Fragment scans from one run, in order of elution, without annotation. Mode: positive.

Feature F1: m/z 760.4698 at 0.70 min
[696.4283,58];[666.7461,58];[614.8098,38];[508.2736,61];[463.2535,47];[372.2307,115];[368.1928,113];[283.1765,242];[195.1197,67];[183.1039,37];[177.1139,181];[175.0986,95];[155.0665,133];[133.0872,761];[131.0727,115];[111.0412,278];[89.0602,999]

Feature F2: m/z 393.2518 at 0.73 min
[393.2468,999];[311.1037,63];[228.9852,104];[223.0913,67];[64.9773,44]

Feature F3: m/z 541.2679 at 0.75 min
[541.2601,999];[492.7940,56];[459.9187,39];[388.2115,129];[316.6824,67];[287.1480,34];[282.1392,87];[253.1524,42];[181.9594,44];[133.0835,32];[90.0606,46]

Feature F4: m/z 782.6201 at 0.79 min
[782.6160,154];[765.9346,54];[765.4410,79];[701.4891,474];[701.3073,56];[544.8180,80];[415.2473,49];[403.4952,35];[387.9926,35];[355.9283,36];[289.1641,44];[104.1078,999];[89.0611,61]

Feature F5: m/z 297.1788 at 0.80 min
[297.1747,293];[267.1113,287];[265.1524,999];[256.9617,292];[250.1337,95];[175.0980,277];[150.0915,77];[140.0881,114];[109.0770,49]

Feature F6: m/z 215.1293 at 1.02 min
[198.1488,999];[196.9417,175];[180.1345,82];[170.1515,178]

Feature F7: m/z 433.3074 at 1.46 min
[416.3083,999];[397.8112,267];[373.2556,216];[363.1752,181];[341.2792,642];[340.2732,595];[334.9218,61];[323.2690,348];[296.1526,351];[290.1769,117];[215.1755,210];[200.1530,91];[187.1477,244];[177.1214,259];[163.1443,202];[159.0872,193];[127.0855,125];[76.0412,591]

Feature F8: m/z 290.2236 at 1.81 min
[273.1840,44];[229.1428,267];[227.1274,66];[200.9606,53];[101.0579,107];[85.0291,999]

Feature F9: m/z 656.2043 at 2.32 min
[640.1796,51];[639.3752,49];[622.1617,256];[621.1606,999];[577.1317,471];[486.6793,38];[429.1133,186];[385.0943,78];[255.0846,122];[238.0806,113];[237.0754,164];[193.0468,67];[125.1294,32]

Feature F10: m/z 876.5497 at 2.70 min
[860.5110,93];[859.5082,41];[815.4675,225];[607.3544,41];[462.3449,176];[437.7440,54];[437.1955,999];[399.1832,46];[225.1318,113];[224.1122,104];[177.1089,311];[165.9261,91];[153.0912,260];[147.0807,98];[123.0422,61];[105.0698,145]

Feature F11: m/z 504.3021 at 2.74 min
[431.1613,52];[413.3018,38];[277.1073,76];[206.1493,76];[179.1046,61];[171.1158,69];[120.0878,48];[119.0845,181];[90.0907,999];[83.0472,238]

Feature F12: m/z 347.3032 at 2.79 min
[269.2268,366];[195.1352,382];[182.9534,154];[134.0639,254];[97.0643,305];[86.0327,645];[85.0295,999];[81.0697,340]

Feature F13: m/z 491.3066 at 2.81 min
[482.8288,163];[453.2192,250];[409.2565,790];[291.2302,247];[282.0670,208];[281.1719,620];[251.1614,550];[214.1089,367];[175.1313,680];[135.0790,686];[83.0476,999]

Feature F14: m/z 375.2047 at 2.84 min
[358.1972,999];[357.0632,330];[302.1335,83];[211.0778,330];[189.1213,261];[138.0932,303];[135.1151,402];[123.0383,253]

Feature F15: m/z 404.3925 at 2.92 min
[404.3895,999];[240.1494,105];[135.0810,199]

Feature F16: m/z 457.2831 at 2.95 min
[457.2808,999];[423.3044,194];[394.3257,67];[380.1491,94];[356.7379,76];[325.2113,168];[253.1090,87];[165.0538,106];[134.0680,91];[100.1103,83];[90.0181,252];[81.0704,139]

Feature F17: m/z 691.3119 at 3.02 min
[691.3035,999];[407.1800,113];[358.1544,36];[357.1481,686];[327.1345,92];[135.1160,86];[133.0833,67]

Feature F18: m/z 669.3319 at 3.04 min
[651.4045,35];[607.3765,66];[552.3867,45];[358.1494,147];[357.1454,999];[176.8973,76]

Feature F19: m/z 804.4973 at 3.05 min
[804.4880,999];[796.9548,54];[788.4673,78];[787.4988,53];[787.4585,78];[768.4125,103];[749.3736,23];[743.2516,28];[683.3948,72];[565.3124,26];[520.3268,24];[348.2906,34];[279.1577,50];[255.1245,90];[247.1590,63];[225.1257,230];[184.1025,87];[138.0582,142];[89.0585,107]

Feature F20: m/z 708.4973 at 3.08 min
[692.4706,251];[691.4654,999];[668.4373,464];[499.0854,608];[295.1774,126];[255.1582,201]

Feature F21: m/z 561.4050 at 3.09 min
[561.3977,999];[526.8959,32];[525.9196,93];[429.1821,101];[425.2491,280];[395.1332,87];[139.0745,167];[123.0814,183];[123.0432,133];[121.0491,51];[119.0844,58];[91.0527,256]

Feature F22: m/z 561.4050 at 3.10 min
[561.3967,999];[545.3670,33];[479.1733,172];[459.2721,25];[431.1956,51];[429.2037,113];[149.0574,120];[71.0848,57]

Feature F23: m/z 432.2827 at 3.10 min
[307.1686,181];[251.1060,33];[213.1068,42];[175.1114,999];[135.0803,71];[131.0837,40];[74.0481,82];[73.0649,567]

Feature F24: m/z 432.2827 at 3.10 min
[313.1637,73];[307.1685,105];[209.1154,196];[203.1051,35];[176.1145,38];[175.1121,999];[127.0737,63];[107.0868,58];[73.0656,267]

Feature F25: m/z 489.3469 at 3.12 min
[454.3260,345];[453.2206,463];[390.2772,799];[385.1833,340];[371.1624,503];[367.2778,247];[305.2476,999];[277.2134,424];[234.1926,684];[201.1586,532];[197.0803,588];[193.0854,265];[179.0395,428];[164.1133,845];[133.0863,429];[103.9829,986];[90.0624,554]

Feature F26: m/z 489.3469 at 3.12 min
[489.3427,999];[454.2254,23];[373.1218,18];[360.2069,136];[359.2029,47];[343.2822,135];[341.1354,22];[288.2787,26];[253.1454,84];[177.0923,102];[171.1159,99]

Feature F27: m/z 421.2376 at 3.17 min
[375.3231,413];[341.2652,350];[339.1598,999];[321.1420,514];[233.1013,421];[97.0832,144];[97.0647,359]

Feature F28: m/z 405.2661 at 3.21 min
[405.2611,999];[387.2948,55];[369.2084,103];[365.1448,164];[331.2570,256];[313.3249,184];[264.2098,64];[245.2184,170];[91.0572,163]

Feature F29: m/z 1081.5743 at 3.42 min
[1081.5618,999];[819.0900,15];[766.4426,8];[665.3013,35];[415.2538,16];[105.1102,113];[101.0595,42]

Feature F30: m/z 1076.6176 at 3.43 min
[1076.6310,50];[1059.5756,143];[850.4559,91];[849.4474,325];[835.4393,112];[820.7950,95];[818.4224,100];[778.3975,126];[777.4166,81];[747.1682,132];[565.3211,301];[535.3030,167];[476.2473,78];[417.0627,101];[325.1796,224];[307.1710,118];[285.1473,175];[281.1726,430];[252.1650,79];[251.1633,999];[209.1158,252];[173.0961,210]

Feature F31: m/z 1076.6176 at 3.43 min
[1076.6152,160];[1060.5923,131];[1059.5903,999];[999.5137,51];[849.4577,118];[820.4388,191];[819.4354,225];[817.4410,94];[809.4221,62];[741.3805,104];[565.3169,307];[535.3036,108];[457.2408,81];[419.2235,71];[325.1786,60];[281.1709,250];[251.1647,409];[209.1141,78];[191.1095,44]

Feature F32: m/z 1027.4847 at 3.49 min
[1027.4701,999];[896.3398,160];[697.2482,55];[668.2327,46];[599.1116,66];[579.2867,229];[546.1719,60];[497.3148,45];[474.3468,47];[388.3944,72];[268.1271,111];[150.0118,78];[95.0486,80]

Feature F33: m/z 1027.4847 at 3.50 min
[1018.3488,235];[1017.8853,483];[991.0269,303];[960.1916,331];[941.7974,214];[824.7562,153];[794.4273,591];[630.3220,246];[592.3286,999];[588.2812,102];[515.3375,260];[126.0918,819];[104.1046,412]

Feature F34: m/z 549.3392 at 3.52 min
[549.3367,628];[507.2412,301];[492.2972,47];[427.2749,70];[423.1924,38];[386.2726,76];[325.1494,192];[249.7463,77];[249.1643,51];[248.1671,999];[247.9073,171];[233.1137,163];[164.0100,95];[105.1086,102];[104.9894,163];[99.0806,52];[85.1010,148]

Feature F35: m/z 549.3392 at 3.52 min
[549.3338,999];[531.3751,75];[507.2498,414];[452.3597,195];[451.2943,179];[409.2707,60];[341.1367,92];[324.1584,105];[313.2746,100];[266.9767,46];[175.1479,93];[167.0681,177];[119.0847,70]

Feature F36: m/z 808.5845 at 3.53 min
[808.5762,999];[803.5909,117];[622.3853,18];[617.4240,21];[555.3426,85];[542.6624,13];[359.2484,26];[333.1656,92];[276.1749,71];[89.0612,26]

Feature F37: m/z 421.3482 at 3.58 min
[403.3432,184];[334.2852,250];[318.2764,999];[229.1432,306]

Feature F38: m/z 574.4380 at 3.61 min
[574.4338,999];[346.3307,210];[283.2616,292];[223.1285,393];[185.0759,198];[184.0743,107];[89.0611,842]

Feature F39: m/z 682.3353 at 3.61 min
[520.2031,253];[519.3222,199];[519.2089,640];[518.3232,999];[460.2438,296];[459.2455,278];[437.2057,290];[311.1433,48];[233.1181,112];[104.1070,670];[95.0473,119]

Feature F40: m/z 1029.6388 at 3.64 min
[1029.6400,503];[1013.6516,245];[825.7136,36];[766.8849,153];[544.3370,470];[535.2932,128];[534.3496,333];[534.2979,999];[518.3225,513];[475.2203,91];[459.2522,143];[104.1074,460];[93.0680,162]

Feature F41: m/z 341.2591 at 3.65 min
[291.2132,198];[253.1577,275];[239.2024,501];[239.1407,180];[227.1757,192];[225.1655,355];[217.1212,392];[209.1295,397];[201.0481,166];[189.1645,210];[183.1217,305];[171.1153,304];[143.0880,999];[101.0591,129];[93.0709,471]

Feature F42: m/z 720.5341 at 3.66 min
[720.5263,999];[685.5375,108];[542.3205,128];[418.1502,238];[223.1277,153];[185.0758,304];[175.0961,106];[133.0854,278];[87.0423,225]

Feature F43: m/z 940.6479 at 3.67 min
[601.3741,45];[520.3346,38];[519.3250,36];[508.3382,42];[488.3584,112];[487.3562,502];[459.2531,62];[455.3017,73];[454.2933,593];[454.2491,60];[436.9447,39];[436.2844,193];[347.3337,103];[346.3329,999];[313.2742,95];[290.2178,45];[179.0686,39];[109.0631,46];[104.1054,76]

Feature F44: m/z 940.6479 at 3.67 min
[940.6373,619];[546.3372,55];[487.3529,999];[469.3394,42];[454.2935,671];[436.2840,158];[346.3329,488];[313.2719,239];[62.0600,220]

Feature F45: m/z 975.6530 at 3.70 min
[957.5984,35];[546.3276,66];[522.3542,999];[504.3389,59];[498.2442,35];[489.3630,122];[488.3534,190];[487.3504,182];[470.3439,41];[347.3400,173];[346.3306,84];[317.3418,70];[203.1257,59];[155.0099,69];[113.1326,33];[104.1077,112];[62.0602,32]

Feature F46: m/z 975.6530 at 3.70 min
[918.5345,47];[913.5735,126];[523.3588,48];[522.3530,999];[497.3453,38];[496.3416,87];[489.3528,174];[488.3557,213];[487.3525,399];[470.3507,49];[454.2841,42];[347.3397,56]

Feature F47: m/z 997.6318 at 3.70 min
[545.3452,67];[544.5886,35];[544.3379,999];[511.3449,60];[510.3381,388];[509.3358,345];[496.3347,37];[459.2421,35];[184.0724,95];[104.1081,182]

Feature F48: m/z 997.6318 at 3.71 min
[997.6215,122];[545.3411,70];[544.3369,999];[532.3110,46];[522.3518,35];[518.3187,73];[511.3379,383];[510.3366,464];[509.3353,300];[346.3332,80]

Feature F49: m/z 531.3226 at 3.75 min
[531.3173,692];[513.3978,109];[473.2612,128];[471.2681,86];[470.2653,999];[259.1104,32];[186.0788,173];[185.9899,63];[185.0749,194];[184.0722,365];[167.9781,117];[124.9979,40];[124.9360,148];[106.1174,59];[105.1099,51];[104.1074,712];[100.1133,44];[86.0985,82];[71.0740,121];[62.9823,31];[60.0802,41]

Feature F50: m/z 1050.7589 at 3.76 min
[1050.7488,999];[522.3568,150];[104.1109,24]

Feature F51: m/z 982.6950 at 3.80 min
[611.3320,97];[552.4311,74];[532.3320,47];[518.3268,79];[497.3411,364];[496.3875,68];[496.3398,999];[479.3348,58];[479.0068,102];[281.0459,84];[184.0725,277];[175.1095,131];[104.1080,61];[73.0642,98]

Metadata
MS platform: 6560 Q-TOF LC/MS
Study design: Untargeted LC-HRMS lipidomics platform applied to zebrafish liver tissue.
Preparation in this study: Lipid extraction of zebrafish liver; LC-MS/MS on an Agilent 6560 ion mobility Q-TOF, MS2 acquisition of pooled QC samples.
Sample: run type: pooled QC
Project: Lipidomics of zebrafish liver tissues
